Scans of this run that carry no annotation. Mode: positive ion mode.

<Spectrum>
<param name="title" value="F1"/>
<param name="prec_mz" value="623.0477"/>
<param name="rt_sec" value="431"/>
<Mz>331.954 393.975 413.976 455.987 457.985 475.994 477.990 540.007 541.008 558.016</Mz>
<height>78 186 92 183 83 197 418 999 146 314</height>
</Spectrum>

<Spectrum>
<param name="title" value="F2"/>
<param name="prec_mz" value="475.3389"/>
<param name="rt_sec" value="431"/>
<Mz>259.127 472.258 472.754</Mz>
<height>551 737 999</height>
</Spectrum>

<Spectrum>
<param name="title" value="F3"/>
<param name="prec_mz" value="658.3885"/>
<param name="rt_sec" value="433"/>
<Mz>73.066 87.045 89.060 117.091 124.082 133.087 166.091 177.113 655.343 656.369</Mz>
<height>280 344 357 208 362 999 240 337 267 235</height>
</Spectrum>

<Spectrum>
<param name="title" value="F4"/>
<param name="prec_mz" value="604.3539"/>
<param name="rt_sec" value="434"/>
<Mz>89.059 124.085 131.071 133.085 144.078 146.094 177.113 221.125 254.145 601.336</Mz>
<height>577 311 257 999 282 504 698 314 301 561</height>
</Spectrum>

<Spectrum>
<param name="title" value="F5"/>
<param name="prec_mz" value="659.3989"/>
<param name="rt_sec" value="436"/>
<Mz>89.061 102.068 124.082 133.086 144.078 146.095 166.092 177.111 188.104 657.366</Mz>
<height>172 271 332 630 155 171 164 219 144 999</height>
</Spectrum>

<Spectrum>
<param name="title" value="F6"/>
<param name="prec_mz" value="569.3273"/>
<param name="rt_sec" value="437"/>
<Mz>80.056 89.061 124.084 133.087 233.074 240.125 298.926 366.883 404.112 567.298</Mz>
<height>346 486 254 309 328 221 243 229 262 999</height>
</Spectrum>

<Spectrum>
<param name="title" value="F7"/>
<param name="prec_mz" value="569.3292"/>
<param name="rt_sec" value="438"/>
<Mz>89.060 124.080 166.090 174.073 177.110 215.065 500.211 552.334 567.292 567.803</Mz>
<height>658 552 746 470 358 441 353 353 999 541</height>
</Spectrum>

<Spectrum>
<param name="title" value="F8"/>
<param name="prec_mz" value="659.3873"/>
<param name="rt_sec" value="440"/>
<Mz>89.061 102.068 124.083 133.087 144.079 146.091 166.091 177.112 329.199 657.368</Mz>
<height>298 185 307 655 307 153 241 273 172 999</height>
</Spectrum>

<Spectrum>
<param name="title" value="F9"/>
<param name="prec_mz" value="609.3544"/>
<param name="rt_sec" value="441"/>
<Mz>73.029 89.061 91.078 133.085 146.095 174.075 177.113 586.646 603.328 607.389</Mz>
<height>721 992 654 766 984 593 999 623 623 631</height>
</Spectrum>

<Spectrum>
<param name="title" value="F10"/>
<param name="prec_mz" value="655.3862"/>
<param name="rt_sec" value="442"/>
<Mz>73.028 89.060 102.067 124.081 133.087 146.094 166.091 177.115 178.114 210.114</Mz>
<height>386 889 537 576 999 492 310 993 327 402</height>
</Spectrum>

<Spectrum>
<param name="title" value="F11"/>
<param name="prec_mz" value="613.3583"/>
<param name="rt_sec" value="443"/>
<Mz>73.029 80.055 87.045 89.060 102.068 124.079 133.087 610.342 611.325 611.829</Mz>
<height>534 685 415 999 588 563 526 869 426 559</height>
</Spectrum>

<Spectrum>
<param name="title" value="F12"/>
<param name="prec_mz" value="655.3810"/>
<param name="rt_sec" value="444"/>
<Mz>87.045 89.060 124.083 133.086 144.075 146.094 177.112 188.101 199.093 221.137</Mz>
<height>186 864 306 999 257 177 519 147 140 147</height>
</Spectrum>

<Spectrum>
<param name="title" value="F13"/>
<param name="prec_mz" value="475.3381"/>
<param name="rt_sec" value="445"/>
<Mz>218.102 256.743 472.252 472.779</Mz>
<height>563 757 999 660</height>
</Spectrum>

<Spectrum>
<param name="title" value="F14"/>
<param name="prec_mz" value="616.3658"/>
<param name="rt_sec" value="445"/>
<Mz>89.060 124.083 133.085 166.089 177.113 188.104 210.117 221.137 613.341 614.341</Mz>
<height>84 86 101 95 171 54 137 55 999 303</height>
</Spectrum>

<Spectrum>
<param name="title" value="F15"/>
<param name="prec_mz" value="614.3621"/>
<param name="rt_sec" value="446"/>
<Mz>89.060 102.068 124.081 133.087 166.091 177.114 610.335 611.345 611.819 612.353</Mz>
<height>107 87 68 109 74 94 166 999 74 149</height>
</Spectrum>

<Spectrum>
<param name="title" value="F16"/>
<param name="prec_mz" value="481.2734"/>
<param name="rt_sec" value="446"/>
<Mz>89.059 363.177 479.248</Mz>
<height>377 484 999</height>
</Spectrum>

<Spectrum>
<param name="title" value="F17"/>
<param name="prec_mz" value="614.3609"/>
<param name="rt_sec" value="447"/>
<Mz>73.029 89.061 102.066 133.086 144.078 177.116 221.135 610.358 611.346 612.344</Mz>
<height>100 237 120 377 218 127 108 127 999 509</height>
</Spectrum>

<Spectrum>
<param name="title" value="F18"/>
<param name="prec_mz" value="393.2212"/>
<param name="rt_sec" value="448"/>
<Mz>84.963 144.963 174.956 190.952 363.167 391.210</Mz>
<height>289 314 446 244 281 999</height>
</Spectrum>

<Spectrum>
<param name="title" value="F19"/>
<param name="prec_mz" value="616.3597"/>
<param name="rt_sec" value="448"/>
<Mz>89.060 102.067 124.080 133.086 144.078 177.112 188.107 199.098 613.340 614.346</Mz>
<height>310 135 87 213 185 208 150 90 999 454</height>
</Spectrum>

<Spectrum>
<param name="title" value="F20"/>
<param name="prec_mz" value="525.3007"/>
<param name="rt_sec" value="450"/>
<Mz>73.028 177.112 493.261 494.262 522.601 523.233 523.274</Mz>
<height>322 228 180 205 449 256 999</height>
</Spectrum>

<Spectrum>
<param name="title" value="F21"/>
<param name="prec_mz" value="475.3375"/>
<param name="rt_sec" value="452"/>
<Mz>97.062 251.049 307.109 363.174 472.268 472.759 473.257</Mz>
<height>296 489 515 392 540 999 438</height>
</Spectrum>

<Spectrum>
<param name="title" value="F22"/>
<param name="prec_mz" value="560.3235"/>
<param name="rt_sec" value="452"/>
<Mz>89.060 124.082 133.088 146.092 166.089 177.113 199.100 288.930 557.298 557.642</Mz>
<height>477 564 665 470 317 428 341 358 498 999</height>
</Spectrum>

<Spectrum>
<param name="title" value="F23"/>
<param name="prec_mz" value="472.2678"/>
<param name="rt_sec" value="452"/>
<Mz>133.087 171.099 211.095 217.958 363.172 369.154 405.261 413.226 433.031 469.256</Mz>
<height>456 379 312 655 312 318 318 410 307 999</height>
</Spectrum>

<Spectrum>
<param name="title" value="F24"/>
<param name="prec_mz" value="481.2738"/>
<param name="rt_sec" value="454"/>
<Mz>240.978 271.158 479.244</Mz>
<height>266 266 999</height>
</Spectrum>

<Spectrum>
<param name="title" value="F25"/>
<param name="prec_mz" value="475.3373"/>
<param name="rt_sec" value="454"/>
<Mz>183.016 189.048 221.142 251.042 309.111 395.197 472.254 472.762 473.200</Mz>
<height>376 505 400 400 359 347 564 999 359</height>
</Spectrum>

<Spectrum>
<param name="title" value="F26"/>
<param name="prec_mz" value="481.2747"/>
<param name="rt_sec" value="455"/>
<Mz>123.041 133.086 210.983 249.059 277.110 471.761 479.249</Mz>
<height>403 335 363 335 335 335 999</height>
</Spectrum>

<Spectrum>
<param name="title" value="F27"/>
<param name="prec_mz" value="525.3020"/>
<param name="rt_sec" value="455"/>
<Mz>80.054 436.233 465.237 507.417 522.601 523.162 523.271</Mz>
<height>266 245 299 346 455 291 999</height>
</Spectrum>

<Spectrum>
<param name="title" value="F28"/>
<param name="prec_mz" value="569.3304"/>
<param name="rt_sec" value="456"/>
<Mz>80.054 89.060 133.088 144.078 146.097 177.118 193.125 375.201 567.305 567.792</Mz>
<height>319 369 311 592 395 336 315 504 999 302</height>
</Spectrum>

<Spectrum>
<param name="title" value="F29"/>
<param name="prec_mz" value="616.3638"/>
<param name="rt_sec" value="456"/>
<Mz>89.060 102.069 124.081 131.070 133.087 146.094 175.092 177.113 613.341 614.348</Mz>
<height>145 87 88 90 226 140 77 134 999 405</height>
</Spectrum>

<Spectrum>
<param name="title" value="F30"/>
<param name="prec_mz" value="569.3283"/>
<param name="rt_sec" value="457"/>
<Mz>73.029 89.061 133.088 177.112 221.136 404.897 434.898 566.653 567.299 567.811</Mz>
<height>267 242 305 259 210 330 267 351 999 252</height>
</Spectrum>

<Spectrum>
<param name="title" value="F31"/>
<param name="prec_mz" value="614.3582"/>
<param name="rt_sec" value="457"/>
<Mz>73.027 80.055 89.061 102.068 124.082 133.087 146.094 177.115 611.340 612.337</Mz>
<height>573 390 452 999 497 994 354 399 851 390</height>
</Spectrum>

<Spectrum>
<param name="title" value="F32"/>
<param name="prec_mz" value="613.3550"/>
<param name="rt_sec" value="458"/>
<Mz>73.029 80.055 89.059 102.068 124.081 133.088 144.080 232.132 610.346 611.336</Mz>
<height>303 379 528 486 292 563 263 409 999 580</height>
</Spectrum>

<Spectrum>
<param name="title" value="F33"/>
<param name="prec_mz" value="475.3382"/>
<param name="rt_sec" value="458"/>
<Mz>187.022 214.927 251.047 281.078 307.943 363.173 472.254 472.762</Mz>
<height>548 663 843 491 491 942 999 712</height>
</Spectrum>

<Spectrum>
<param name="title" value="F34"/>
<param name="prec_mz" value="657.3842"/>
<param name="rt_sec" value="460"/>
<Mz>89.060 102.068 124.082 133.088 144.080 146.094 177.112 232.131 626.345 655.342</Mz>
<height>858 608 999 318 510 310 760 250 416 429</height>
</Spectrum>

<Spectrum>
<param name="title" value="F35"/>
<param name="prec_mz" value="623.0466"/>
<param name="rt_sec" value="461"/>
<Mz>351.959 393.967 413.977 415.973 455.987 475.992 477.989 540.005 541.006 558.014</Mz>
<height>99 159 115 145 216 166 392 999 186 336</height>
</Spectrum>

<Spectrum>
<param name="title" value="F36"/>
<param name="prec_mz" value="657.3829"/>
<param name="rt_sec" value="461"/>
<Mz>80.055 89.062 102.068 124.081 133.088 144.078 146.092 166.089 177.112 655.349</Mz>
<height>820 744 388 481 999 523 336 929 367 492</height>
</Spectrum>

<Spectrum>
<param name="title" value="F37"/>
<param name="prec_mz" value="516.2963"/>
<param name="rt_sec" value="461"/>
<Mz>133.086 177.112 350.272 359.279 359.781 368.789 396.212 513.278 513.608 514.248</Mz>
<height>325 317 411 627 353 266 274 999 713 345</height>
</Spectrum>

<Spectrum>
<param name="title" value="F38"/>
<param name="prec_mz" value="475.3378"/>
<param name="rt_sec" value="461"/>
<Mz>133.088 166.993 175.069 363.169 364.179 472.256 472.758 473.197 473.259 473.312</Mz>
<height>580 314 290 438 328 904 999 533 471 328</height>
</Spectrum>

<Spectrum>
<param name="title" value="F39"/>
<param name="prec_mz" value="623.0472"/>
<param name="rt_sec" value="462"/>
<Mz>331.955 393.968 413.979 415.975 455.987 475.993 477.989 540.004 541.003 558.016</Mz>
<height>81 148 135 102 173 166 463 999 110 351</height>
</Spectrum>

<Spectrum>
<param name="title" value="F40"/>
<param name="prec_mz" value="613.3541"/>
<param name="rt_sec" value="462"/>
<Mz>89.060 102.069 133.087 144.078 166.091 582.315 610.342 611.009 611.342 611.404</Mz>
<height>538 316 392 354 253 220 999 225 521 210</height>
</Spectrum>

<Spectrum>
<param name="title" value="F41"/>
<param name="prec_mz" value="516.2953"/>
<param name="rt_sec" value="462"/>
<Mz>89.060 133.084 177.117 350.276 359.279 368.286 398.448 513.276 513.617 513.782</Mz>
<height>358 475 273 594 317 261 239 434 999 317</height>
</Spectrum>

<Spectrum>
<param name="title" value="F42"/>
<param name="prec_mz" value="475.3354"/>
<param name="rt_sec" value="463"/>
<Mz>131.004 159.002 251.046 252.060 256.890 277.093 307.110 363.170 370.950 472.250</Mz>
<height>187 210 999 216 187 213 524 530 184 732</height>
</Spectrum>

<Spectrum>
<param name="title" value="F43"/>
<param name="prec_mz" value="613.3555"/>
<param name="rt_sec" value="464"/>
<Mz>89.061 124.084 133.086 144.077 146.094 166.091 177.113 610.344 610.674 611.335</Mz>
<height>284 192 272 217 272 175 187 999 175 565</height>
</Spectrum>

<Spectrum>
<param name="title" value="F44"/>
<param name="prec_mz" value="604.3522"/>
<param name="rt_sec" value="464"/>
<Mz>102.070 133.086 144.078 177.113 188.103 210.120 601.331 601.669 602.323 602.477</Mz>
<height>234 999 216 763 187 257 470 599 189 185</height>
</Spectrum>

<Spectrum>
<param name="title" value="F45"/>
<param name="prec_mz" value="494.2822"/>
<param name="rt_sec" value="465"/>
<Mz>89.059 133.087 166.092 177.113 251.129 330.198 455.251 491.254 491.316 492.254</Mz>
<height>787 730 999 769 740 605 759 672 634 692</height>
</Spectrum>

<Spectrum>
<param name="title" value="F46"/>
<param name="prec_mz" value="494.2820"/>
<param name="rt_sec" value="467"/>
<Mz>89.060 133.085 309.789 369.255 472.879 491.258 491.320 492.314</Mz>
<height>999 411 375 351 357 357 672 494</height>
</Spectrum>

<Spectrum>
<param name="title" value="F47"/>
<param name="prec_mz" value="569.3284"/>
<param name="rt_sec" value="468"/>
<Mz>89.059 102.068 133.084 144.079 177.116 199.091 431.176 538.290 566.632 567.298</Mz>
<height>256 209 403 157 199 204 165 258 204 999</height>
</Spectrum>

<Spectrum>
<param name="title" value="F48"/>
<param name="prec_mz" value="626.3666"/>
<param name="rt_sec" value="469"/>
<Mz>89.060 133.085 177.112 188.104 391.309 622.023 623.030 623.354 624.035 624.358</Mz>
<height>33 64 37 53 32 37 999 450 200 199</height>
</Spectrum>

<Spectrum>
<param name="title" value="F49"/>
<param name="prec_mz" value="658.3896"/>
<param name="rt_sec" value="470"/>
<Mz>124.080 133.087 144.077 177.113 188.102 199.128 254.147 626.341 655.358 656.360</Mz>
<height>999 525 336 775 283 251 234 332 234 309</height>
</Spectrum>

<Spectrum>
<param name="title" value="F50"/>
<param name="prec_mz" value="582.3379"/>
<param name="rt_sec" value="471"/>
<Mz>124.081 133.087 144.073 146.093 155.100 177.111 188.101 221.140 320.185 438.236</Mz>
<height>651 883 348 434 464 999 686 429 444 474</height>
</Spectrum>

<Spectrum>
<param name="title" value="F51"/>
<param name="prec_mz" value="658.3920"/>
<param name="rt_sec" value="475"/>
<Mz>73.030 80.056 89.058 124.081 133.087 166.088 177.110 188.103 329.196 655.347</Mz>
<height>335 271 557 385 999 289 772 446 410 669</height>
</Spectrum>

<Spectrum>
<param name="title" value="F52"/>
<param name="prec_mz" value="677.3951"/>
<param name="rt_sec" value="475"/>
<Mz>89.059 102.067 124.080 133.086 144.076 146.094 166.090 177.112 265.164 350.269</Mz>
<height>443 291 397 999 222 194 319 421 141 226</height>
</Spectrum>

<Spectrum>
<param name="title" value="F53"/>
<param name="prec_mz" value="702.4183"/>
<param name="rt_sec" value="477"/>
<Mz>89.060 124.083 131.071 133.086 144.075 146.093 166.090 177.111 218.101 232.132</Mz>
<height>688 224 209 999 245 206 214 453 196 188</height>
</Spectrum>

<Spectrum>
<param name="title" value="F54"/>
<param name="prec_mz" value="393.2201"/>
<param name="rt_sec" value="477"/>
<Mz>134.981 178.984 189.125 218.108 233.140 262.128 341.162 341.270 350.273 391.205</Mz>
<height>429 325 329 289 313 289 285 317 305 999</height>
</Spectrum>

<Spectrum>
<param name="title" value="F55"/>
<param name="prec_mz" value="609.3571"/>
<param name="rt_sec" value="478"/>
<Mz>89.060 124.081 133.086 144.077 166.091 168.108 177.111 232.126 587.324 607.318</Mz>
<height>344 226 999 352 781 223 223 239 260 500</height>
</Spectrum>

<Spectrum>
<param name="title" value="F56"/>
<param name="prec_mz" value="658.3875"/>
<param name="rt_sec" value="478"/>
<Mz>73.028 80.053 89.060 124.080 133.085 144.076 166.091 177.113 232.130 655.344</Mz>
<height>369 336 999 334 974 659 295 538 356 560</height>
</Spectrum>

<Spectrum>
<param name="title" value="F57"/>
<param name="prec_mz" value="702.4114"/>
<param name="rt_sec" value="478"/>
<Mz>73.029 87.044 89.061 102.067 124.079 133.087 166.089 177.112 188.106 699.379</Mz>
<height>426 295 999 485 451 581 414 893 339 483</height>
</Spectrum>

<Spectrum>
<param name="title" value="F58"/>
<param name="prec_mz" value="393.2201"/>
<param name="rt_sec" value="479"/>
<Mz>116.968 155.128 185.112 206.124 207.942 212.150 215.131 240.106 359.280 391.205</Mz>
<height>325 337 312 354 303 367 426 350 367 999</height>
</Spectrum>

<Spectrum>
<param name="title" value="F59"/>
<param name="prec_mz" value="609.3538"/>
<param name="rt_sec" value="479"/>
<Mz>89.060 124.080 131.072 133.086 144.077 177.113 210.121 221.140 605.836 607.324</Mz>
<height>346 718 266 999 517 643 319 319 293 363</height>
</Spectrum>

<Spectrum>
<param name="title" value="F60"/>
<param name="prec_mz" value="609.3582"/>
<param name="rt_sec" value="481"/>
<Mz>73.029 87.042 89.060 124.079 133.086 177.114 232.127 254.138 587.658 607.350</Mz>
<height>389 844 731 497 999 553 389 417 385 417</height>
</Spectrum>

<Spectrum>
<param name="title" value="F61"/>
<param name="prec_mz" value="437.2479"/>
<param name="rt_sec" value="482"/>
<Mz>165.013 165.048 180.004 181.976 291.197 435.716</Mz>
<height>666 987 884 666 769 999</height>
</Spectrum>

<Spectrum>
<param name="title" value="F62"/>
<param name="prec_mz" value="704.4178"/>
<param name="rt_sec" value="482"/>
<Mz>89.060 124.080 133.086 144.077 146.094 177.115 199.123 232.131 701.387 702.391</Mz>
<height>206 226 692 289 259 356 213 160 999 363</height>
</Spectrum>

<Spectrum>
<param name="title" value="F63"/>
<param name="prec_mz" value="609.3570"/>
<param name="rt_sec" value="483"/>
<Mz>73.028 80.053 87.046 89.063 90.063 133.086 144.078 166.091 221.143 607.330</Mz>
<height>650 346 455 639 299 999 463 391 299 413</height>
</Spectrum>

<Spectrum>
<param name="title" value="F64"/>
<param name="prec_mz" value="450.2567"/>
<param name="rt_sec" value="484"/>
<Mz>111.046 139.008 381.187</Mz>
<height>871 999 942</height>
</Spectrum>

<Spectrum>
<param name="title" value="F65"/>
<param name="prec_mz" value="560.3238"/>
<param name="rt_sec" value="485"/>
<Mz>133.086 175.098 178.114 209.077 210.118 221.117 254.142 548.281 557.298 557.639</Mz>
<height>429 243 381 227 292 311 288 385 999 948</height>
</Spectrum>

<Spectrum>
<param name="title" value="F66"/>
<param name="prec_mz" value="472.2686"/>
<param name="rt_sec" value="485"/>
<Mz>194.942 363.160 406.218 413.224 414.226 469.252 469.305 470.189 470.226 470.314</Mz>
<height>400 383 334 317 321 999 282 348 277 444</height>
</Spectrum>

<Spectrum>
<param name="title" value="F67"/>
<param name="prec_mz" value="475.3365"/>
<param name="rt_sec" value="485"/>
<Mz>121.013 137.009 217.039 251.042 307.111 345.177 359.251 472.259 472.759 473.351</Mz>
<height>393 734 413 443 484 357 362 999 750 443</height>
</Spectrum>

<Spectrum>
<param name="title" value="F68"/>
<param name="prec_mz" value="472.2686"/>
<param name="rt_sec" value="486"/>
<Mz>89.060 131.063 162.005 177.112 263.086 363.169 364.183 469.252 469.310</Mz>
<height>632 291 301 356 306 939 346 999 894</height>
</Spectrum>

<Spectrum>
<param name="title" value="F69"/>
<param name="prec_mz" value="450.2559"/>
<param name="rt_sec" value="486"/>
<Mz>133.085 182.082 262.132 363.173 409.179 435.227 435.331 435.377 447.303 447.337</Mz>
<height>834 669 700 638 649 968 731 937 906 999</height>
</Spectrum>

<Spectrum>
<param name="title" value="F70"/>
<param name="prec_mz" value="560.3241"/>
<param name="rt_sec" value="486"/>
<Mz>89.060 133.087 188.102 199.126 221.138 557.312 557.632 557.791 557.972 558.328</Mz>
<height>649 552 276 338 525 762 999 257 564 404</height>
</Spectrum>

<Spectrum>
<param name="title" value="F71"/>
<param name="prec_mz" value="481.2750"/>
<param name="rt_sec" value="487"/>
<Mz>251.077 274.252 450.232 471.244 478.238 479.214 479.252</Mz>
<height>223 215 230 230 219 238 999</height>
</Spectrum>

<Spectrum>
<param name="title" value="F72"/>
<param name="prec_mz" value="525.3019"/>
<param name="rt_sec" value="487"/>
<Mz>89.060 177.112 461.348 494.267 507.424 522.592 522.768 523.227 523.264 523.599</Mz>
<height>250 225 200 293 200 999 209 234 911 512</height>
</Spectrum>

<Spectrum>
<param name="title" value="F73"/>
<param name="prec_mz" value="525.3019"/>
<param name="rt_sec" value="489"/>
<Mz>58.959 71.984 233.064 305.165 350.273 451.216 506.931 522.591 523.269 523.603</Mz>
<height>159 177 187 152 298 157 149 999 549 270</height>
</Spectrum>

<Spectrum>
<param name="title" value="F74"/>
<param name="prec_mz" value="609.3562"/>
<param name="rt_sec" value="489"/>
<Mz>80.057 89.060 124.080 133.088 144.074 146.093 166.095 586.987 605.837 607.321</Mz>
<height>752 999 689 815 484 468 484 599 767 663</height>
</Spectrum>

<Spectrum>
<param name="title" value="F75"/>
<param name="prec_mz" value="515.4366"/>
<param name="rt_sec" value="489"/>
<Mz>89.058 166.089 350.278 351.264 359.280 359.779 368.290 368.782 513.276 513.617</Mz>
<height>302 308 851 299 999 724 623 311 854 734</height>
</Spectrum>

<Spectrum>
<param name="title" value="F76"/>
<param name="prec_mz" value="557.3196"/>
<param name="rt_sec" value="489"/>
<Mz>124.080 133.087 146.092 166.088 177.112 188.101 232.129 254.141 554.243 554.286</Mz>
<height>278 999 275 288 407 304 605 278 337 592</height>
</Spectrum>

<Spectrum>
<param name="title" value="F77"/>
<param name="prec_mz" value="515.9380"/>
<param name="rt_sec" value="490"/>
<Mz>89.059 133.088 341.274 350.278 350.774 359.278 359.784 368.280 513.277 513.946</Mz>
<height>233 277 219 301 277 999 320 378 855 390</height>
</Spectrum>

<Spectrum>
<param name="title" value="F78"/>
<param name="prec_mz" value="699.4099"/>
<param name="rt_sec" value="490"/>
<Mz>89.060 102.067 133.086 144.077 146.093 177.112 188.105 199.124 221.139 265.163</Mz>
<height>332 528 999 408 247 434 500 388 432 387</height>
</Spectrum>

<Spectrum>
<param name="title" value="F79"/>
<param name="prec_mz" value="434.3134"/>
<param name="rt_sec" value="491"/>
<Mz>122.986 138.985 140.992 156.993 164.987 179.001 180.981 194.997 197.011 251.083</Mz>
<height>386 368 297 423 479 999 330 531 323 279</height>
</Spectrum>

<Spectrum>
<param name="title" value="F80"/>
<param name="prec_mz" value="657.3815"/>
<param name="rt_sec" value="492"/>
<Mz>80.054 89.061 124.082 133.087 144.075 146.094 166.090 177.111 655.355 655.843</Mz>
<height>322 999 567 475 398 290 461 304 412 275</height>
</Spectrum>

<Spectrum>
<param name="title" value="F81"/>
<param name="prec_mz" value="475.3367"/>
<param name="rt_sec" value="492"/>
<Mz>251.045 315.083 363.167 442.731 472.263 472.753 473.322</Mz>
<height>586 340 407 418 999 586 435</height>
</Spectrum>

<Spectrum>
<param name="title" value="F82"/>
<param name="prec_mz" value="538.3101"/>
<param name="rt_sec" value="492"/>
<Mz>89.057 133.087 350.269 350.774 351.272 359.279 359.786 368.280 444.243 535.276</Mz>
<height>274 387 341 253 257 999 591 697 253 288</height>
</Spectrum>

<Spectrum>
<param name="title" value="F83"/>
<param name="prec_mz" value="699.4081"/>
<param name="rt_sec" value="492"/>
<Mz>73.028 80.055 89.060 124.080 133.086 144.076 146.093 166.089 177.110 190.120</Mz>
<height>283 265 742 376 999 258 330 360 904 234</height>
</Spectrum>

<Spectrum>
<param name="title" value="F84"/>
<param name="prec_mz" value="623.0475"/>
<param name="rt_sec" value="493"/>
<Mz>331.952 393.969 413.975 415.971 455.986 475.992 477.987 540.002 541.007 558.011</Mz>
<height>90 153 224 159 269 228 375 999 151 482</height>
</Spectrum>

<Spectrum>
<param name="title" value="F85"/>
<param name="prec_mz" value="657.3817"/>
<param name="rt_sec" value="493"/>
<Mz>73.029 80.056 89.058 117.090 124.080 133.086 177.114 210.121 463.250 655.347</Mz>
<height>511 653 580 407 788 918 830 553 442 999</height>
</Spectrum>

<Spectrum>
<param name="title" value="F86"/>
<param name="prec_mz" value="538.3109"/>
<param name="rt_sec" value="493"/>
<Mz>133.085 221.138 327.142 350.275 350.779 359.281 359.784 472.251 522.776 535.234</Mz>
<height>715 319 419 832 540 999 608 554 396 383</height>
</Spectrum>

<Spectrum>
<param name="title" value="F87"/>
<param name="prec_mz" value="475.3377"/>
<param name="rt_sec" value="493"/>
<Mz>135.003 148.989 155.001 176.919 307.105 472.253 472.755 473.255</Mz>
<height>193 238 255 196 362 999 607 408</height>
</Spectrum>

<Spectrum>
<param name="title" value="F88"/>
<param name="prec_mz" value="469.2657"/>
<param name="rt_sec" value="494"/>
<Mz>109.069 133.086 144.079 217.956 223.094 239.108 439.234 449.231 466.232 467.209</Mz>
<height>379 358 436 300 416 321 394 363 999 710</height>
</Spectrum>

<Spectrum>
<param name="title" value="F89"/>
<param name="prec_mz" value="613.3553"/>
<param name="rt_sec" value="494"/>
<Mz>89.060 133.084 144.077 188.107 235.792 582.322 609.345 610.340 610.825 611.321</Mz>
<height>335 663 290 288 208 208 256 999 217 503</height>
</Spectrum>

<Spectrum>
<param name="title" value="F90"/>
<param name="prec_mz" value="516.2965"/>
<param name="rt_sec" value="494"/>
<Mz>89.058 133.087 350.273 359.280 359.783 360.277 369.289 481.258 513.278 513.613</Mz>
<height>246 217 390 999 458 363 175 206 558 923</height>
</Spectrum>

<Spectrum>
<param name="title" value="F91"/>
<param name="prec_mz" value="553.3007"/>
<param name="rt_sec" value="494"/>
<Mz>133.086 494.274 516.286 550.635 551.317</Mz>
<height>999 561 694 751 571</height>
</Spectrum>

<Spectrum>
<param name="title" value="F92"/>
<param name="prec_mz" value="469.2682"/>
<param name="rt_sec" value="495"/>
<Mz>194.941 257.154 264.171 305.240 453.350 466.234</Mz>
<height>422 225 229 245 284 999</height>
</Spectrum>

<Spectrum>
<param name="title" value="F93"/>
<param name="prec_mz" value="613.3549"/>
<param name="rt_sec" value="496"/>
<Mz>89.059 133.087 180.092 233.069 481.262 582.314 590.307 610.336 611.335 611.831</Mz>
<height>176 338 147 208 174 308 221 999 820 193</height>
</Spectrum>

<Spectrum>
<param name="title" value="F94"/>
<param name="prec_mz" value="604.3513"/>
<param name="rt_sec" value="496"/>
<Mz>133.086 144.074 146.095 177.112 188.104 601.329 601.486 601.661 601.999 602.487</Mz>
<height>917 408 358 566 335 536 592 999 408 350</height>
</Spectrum>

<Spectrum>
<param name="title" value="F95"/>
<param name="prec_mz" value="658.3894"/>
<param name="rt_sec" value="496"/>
<Mz>73.028 87.044 89.061 102.067 133.087 166.089 177.117 254.138 655.361 655.865</Mz>
<height>467 392 532 615 999 404 601 384 720 517</height>
</Spectrum>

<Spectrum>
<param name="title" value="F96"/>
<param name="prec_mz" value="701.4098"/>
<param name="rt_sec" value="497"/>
<Mz>87.043 124.082 133.086 146.092 166.089 175.095 177.113 188.103 232.131 699.360</Mz>
<height>280 261 874 192 296 218 999 261 285 290</height>
</Spectrum>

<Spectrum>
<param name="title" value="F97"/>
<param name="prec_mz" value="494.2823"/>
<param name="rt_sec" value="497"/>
<Mz>133.085 155.102 254.151 469.257 473.168 491.200 491.300 491.324 492.266 492.333</Mz>
<height>999 519 422 428 486 519 526 895 422 759</height>
</Spectrum>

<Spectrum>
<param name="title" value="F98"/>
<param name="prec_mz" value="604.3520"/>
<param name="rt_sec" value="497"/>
<Mz>89.060 133.086 144.076 155.101 166.090 210.114 601.331 601.489 601.666 602.004</Mz>
<height>265 294 450 319 396 326 999 376 690 554</height>
</Spectrum>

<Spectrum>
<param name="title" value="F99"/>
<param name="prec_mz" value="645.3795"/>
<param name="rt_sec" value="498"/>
<Mz>124.083 133.086 144.075 177.112 232.130 391.303 392.306 625.578 642.331 643.583</Mz>
<height>166 397 227 278 141 399 178 215 259 999</height>
</Spectrum>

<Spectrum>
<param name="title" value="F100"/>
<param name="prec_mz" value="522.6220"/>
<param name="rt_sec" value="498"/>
<Mz>89.061 102.072 204.077 233.071 299.061 314.291 351.109 367.270 479.222 486.261</Mz>
<height>999 515 439 500 484 560 446 681 492 507</height>
</Spectrum>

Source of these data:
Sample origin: Homo sapiens
MS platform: maXis
Material: standard mix
Run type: standard
Title: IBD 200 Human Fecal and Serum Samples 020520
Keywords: human, fecal, IBD
